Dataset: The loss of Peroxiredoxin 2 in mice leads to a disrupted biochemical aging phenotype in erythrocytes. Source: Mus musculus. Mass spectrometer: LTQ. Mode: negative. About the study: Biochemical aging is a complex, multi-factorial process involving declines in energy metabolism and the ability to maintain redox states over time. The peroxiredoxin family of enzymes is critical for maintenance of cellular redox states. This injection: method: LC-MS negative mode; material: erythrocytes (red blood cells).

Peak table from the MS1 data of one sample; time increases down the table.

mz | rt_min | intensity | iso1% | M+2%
196.2 | 1.11 | 3.5e3 | - | -
299.3 | 1.11 | 1.0e3 | - | -
662.8 | 1.12 | 2.2e3 | - | -
316.9 | 1.12 | 2.0e3 | - | -
331.4 | 1.12 | 1.0e3 | - | -
337.3 | 1.13 | 1.7e3 | - | -
336.1 | 1.13 | 1.1e3 | - | -
272.8 | 1.13 | 1.0e3 | - | -
134.3 | 1.15 | 5.7e3 | - | -
422.9 | 1.16 | 1.9e3 | 32 | 20
259.0 | 1.16 | 1.4e3 | - | -
204.1 | 1.16 | 1.2e3 | - | -
261.1 | 1.17 | 1.4e3 | - | -
330.5 | 1.18 | 1.8e3 | - | -
260.3 | 1.18 | 1.1e3 | - | -
360.1 | 1.19 | 6.4e3 | 18 | -
179.9 | 1.19 | 4.4e3 | - | -
505.9 | 1.19 | 1.9e3 | 42 | -
244.9 | 1.19 | 1.9e3 | - | -
344.4 | 1.19 | 1.1e3 | - | -
378.1 | 1.21 | 9.3e3 | 25 | 13
330.2 | 1.22 | 2.4e3 | - | -
268.1 | 1.22 | 1.1e3 | - | -
329.3 | 1.22 | 1.0e3 | - | -
231.0 | 1.23 | 2.6e3 | - | -
355.1 | 1.23 | 1.3e3 | 39 | -
264.1 | 1.23 | 1.0e3 | - | -
304.1 | 1.23 | 1.5e3 | - | -
320.3 | 1.24 | 2.1e3 | 25 | 17
293.1 | 1.25 | 3.0e3 | 26 | -
235.0 | 1.25 | 2.5e3 | - | -
566.2 | 1.25 | 1.7e3 | - | -
548.3 | 1.25 | 1.2e3 | 42 | -
270.8 | 1.26 | 1.3e4 | 16 | -
181.0 | 1.26 | 1.2e4 | - | -
180.2 | 1.26 | 7.4e3 | - | -
309.0 | 1.26 | 2.2e3 | 16 | -
316.0 | 1.26 | 1.5e3 | - | -
242.1 | 1.27 | 7.4e3 | - | -
303.4 | 1.27 | 2.4e3 | - | -
326.1 | 1.27 | 2.2e3 | - | -
278.2 | 1.27 | 1.1e3 | - | -
120.3 | 1.28 | 4.5e3 | - | -
364.2 | 1.28 | 2.7e3 | - | -
532.8 | 1.28 | 1.6e3 | - | -
333.5 | 1.28 | 1.3e3 | - | -
289.0 | 1.28 | 1.2e3 | - | -
259.0 | 1.28 | 1.2e3 | - | -
287.9 | 1.28 | 1.1e3 | - | -
301.1 | 1.28 | 1.0e3 | - | -
140.1 | 1.29 | 2.4e3 | - | -
160.3 | 1.29 | 2.1e3 | - | -
206.2 | 1.29 | 1.3e3 | - | -
316.6 | 1.29 | 1.1e3 | - | -
258.4 | 1.29 | 1.1e3 | - | -
396.5 | 1.29 | 1.8e3 | - | -
458.4 | 1.29 | 1.2e3 | - | -
696.3 | 1.30 | 1.2e3 | - | -
274.2 | 1.32 | 1.1e4 | 17 | -
661.8 | 1.32 | 5.9e3 | 21 | 7
252.5 | 1.32 | 1.2e3 | - | -
510.2 | 1.32 | 1.2e3 | - | -
295.1 | 1.32 | 1.1e3 | - | -
236.1 | 1.33 | 2.6e3 | - | -
534.0 | 1.33 | 1.5e3 | - | -
682.1 | 1.34 | 1.7e3 | 35 | -
350.1 | 1.34 | 1.5e3 | - | -
266.4 | 1.35 | 1.1e3 | - | -
360.0 | 1.35 | 9.9e2 | - | -
506.1 | 1.36 | 1.6e3 | - | -
246.6 | 1.36 | 1.9e3 | - | -
148.3 | 1.37 | 3.5e3 | - | -
278.0 | 1.37 | 2.7e3 | - | -
330.2 | 1.37 | 2.7e3 | - | -
284.5 | 1.37 | 1.6e3 | - | -
486.4 | 1.37 | 1.0e3 | - | -
286.6 | 1.38 | 1.2e4 | 13 | -
304.0 | 1.38 | 9.4e3 | - | -
486.9 | 1.38 | 9.1e3 | - | -
289.0 | 1.38 | 8.0e3 | 12 | -
285.6 | 1.38 | 3.5e3 | - | -
326.9 | 1.38 | 2.8e3 | - | -
302.9 | 1.38 | 2.2e3 | - | -
342.7 | 1.38 | 1.7e3 | - | -
509.1 | 1.38 | 1.7e3 | - | -
524.6 | 1.38 | 1.4e3 | - | -
300.7 | 1.38 | 1.0e3 | - | -
222.9 | 1.39 | 9.9e3 | - | -
412.1 | 1.39 | 1.4e3 | - | -
466.0 | 1.39 | 1.0e3 | - | -
279.1 | 1.39 | 1.2e4 | 10 | -
377.1 | 1.39 | 6.5e3 | 17 | -
281.2 | 1.39 | 6.4e3 | 30 | -
402.3 | 1.39 | 2.4e3 | 23 | -
191.1 | 1.39 | 2.2e3 | - | -
303.5 | 1.39 | 1.3e3 | - | -
266.9 | 1.40 | 3.8e3 | - | -
253.3 | 1.40 | 3.6e3 | - | -
389.1 | 1.40 | 1.4e3 | - | -
351.6 | 1.40 | 1.2e3 | - | -
299.0 | 1.40 | 1.2e3 | - | -
346.1 | 1.41 | 8.5e3 | - | -
166.1 | 1.41 | 6.4e3 | - | -
194.1 | 1.41 | 6.2e3 | - | -
267.1 | 1.41 | 6.1e3 | - | -
217.0 | 1.41 | 3.5e3 | - | -
222.2 | 1.41 | 2.5e3 | - | -
193.0 | 1.41 | 2.4e3 | - | -
239.1 | 1.41 | 1.9e3 | - | -
320.5 | 1.41 | 1.8e3 | 26 | -
266.4 | 1.41 | 1.6e3 | - | -
192.1 | 1.41 | 1.6e3 | - | -
305.1 | 1.41 | 1.2e3 | - | -
372.8 | 1.41 | 1.0e3 | - | -
130.2 | 1.41 | 1.4e4 | - | -
178.3 | 1.41 | 5.4e3 | - | -
203.1 | 1.41 | 2.4e3 | - | -
233.1 | 1.41 | 1.7e3 | - | -
264.1 | 1.41 | 1.3e3 | - | -
375.1 | 1.41 | 1.3e3 | - | -
407.1 | 1.42 | 2.8e3 | - | -
270.1 | 1.44 | 1.6e3 | - | -
271.1 | 1.44 | 1.6e3 | - | -
334.1 | 1.44 | 1.3e3 | - | -
330.4 | 1.45 | 2.5e3 | - | -
150.3 | 1.46 | 1.4e4 | - | -
377.0 | 1.46 | 7.6e3 | 20 | 9
330.0 | 1.46 | 3.8e3 | - | -
244.5 | 1.46 | 1.6e3 | - | -
224.1 | 1.47 | 6.1e3 | - | -
261.1 | 1.47 | 2.0e3 | - | -
280.6 | 1.47 | 1.1e3 | - | -
238.0 | 1.47 | 1.4e3 | - | -
291.2 | 1.47 | 9.8e2 | - | -
259.0 | 1.48 | 2.1e3 | - | -
518.1 | 1.50 | 1.6e3 | - | -
316.6 | 1.51 | 2.4e3 | - | -
228.1 | 1.52 | 4.0e3 | - | -
534.9 | 1.53 | 1.4e4 | 22 | -
312.8 | 1.53 | 6.1e3 | 19 | 14
328.4 | 1.53 | 5.2e3 | - | -
312.1 | 1.53 | 2.5e3 | - | -
302.2 | 1.53 | 2.4e3 | - | -
303.1 | 1.53 | 2.3e3 | - | -
310.5 | 1.53 | 1.8e3 | - | -
249.1 | 1.53 | 1.7e3 | - | -
824.8 | 1.53 | 1.1e3 | - | -
351.0 | 1.53 | 3.5e3 | - | -
329.1 | 1.53 | 2.4e3 | - | -
237.1 | 1.53 | 2.0e3 | - | -
366.8 | 1.53 | 1.9e3 | - | -
364.2 | 1.53 | 1.7e3 | - | -
327.0 | 1.53 | 1.5e3 | - | -
557.2 | 1.53 | 1.4e3 | 21 | -
316.4 | 1.53 | 1.3e3 | - | -
242.2 | 1.53 | 1.3e3 | - | -
363.1 | 1.54 | 2.9e3 | - | -
237.2 | 1.55 | 1.1e3 | - | -
252.5 | 1.55 | 1.1e3 | - | -
707.1 | 1.56 | 9.0e3 | 36 | 18
259.1 | 1.57 | 5.2e3 | 19 | -
206.2 | 1.57 | 1.9e3 | - | -
729.1 | 1.57 | 9.9e2 | 71 | -
240.1 | 1.57 | 2.5e3 | - | -
252.1 | 1.57 | 1.0e3 | - | -
282.2 | 1.58 | 2.1e3 | - | -
212.1 | 1.59 | 2.3e3 | - | -
301.1 | 1.60 | 1.2e3 | - | -
417.0 | 1.60 | 4.5e3 | 17 | -
204.1 | 1.61 | 1.1e3 | - | -
251.1 | 1.61 | 1.1e3 | - | -
410.0 | 1.63 | 4.1e3 | - | -
264.1 | 1.63 | 2.9e3 | - | -
412.1 | 1.63 | 2.0e3 | - | -
528.8 | 1.64 | 8.2e3 | - | -
356.1 | 1.66 | 2.1e3 | 32 | -
260.6 | 1.66 | 1.3e3 | - | -
358.1 | 1.66 | 1.3e3 | - | -
236.1 | 1.67 | 2.6e3 | - | -
156.2 | 1.67 | 1.9e3 | - | -
204.3 | 1.67 | 1.8e3 | - | -
411.0 | 1.67 | 1.0e3 | - | -
190.2 | 1.67 | 6.4e3 | - | -
228.2 | 1.68 | 2.9e3 | - | -
398.2 | 1.68 | 1.6e3 | 35 | 15
380.9 | 1.68 | 1.5e3 | - | -
316.8 | 1.68 | 1.3e3 | - | -
344.4 | 1.68 | 1.1e3 | - | -
458.2 | 1.68 | 1.1e3 | - | -
189.1 | 1.70 | 8.1e3 | - | -
257.2 | 1.70 | 1.1e3 | - | -
167.1 | 1.72 | 4.3e3 | - | -
383.1 | 1.72 | 2.8e3 | 22 | 11
443.1 | 1.72 | 2.0e3 | 32 | -
287.1 | 1.72 | 1.0e3 | - | -
282.6 | 1.74 | 1.6e3 | - | -
256.3 | 1.75 | 3.8e3 | - | -
420.8 | 1.76 | 1.1e3 | - | -
250.3 | 1.78 | 1.8e3 | - | -
363.1 | 1.78 | 1.1e3 | - | -
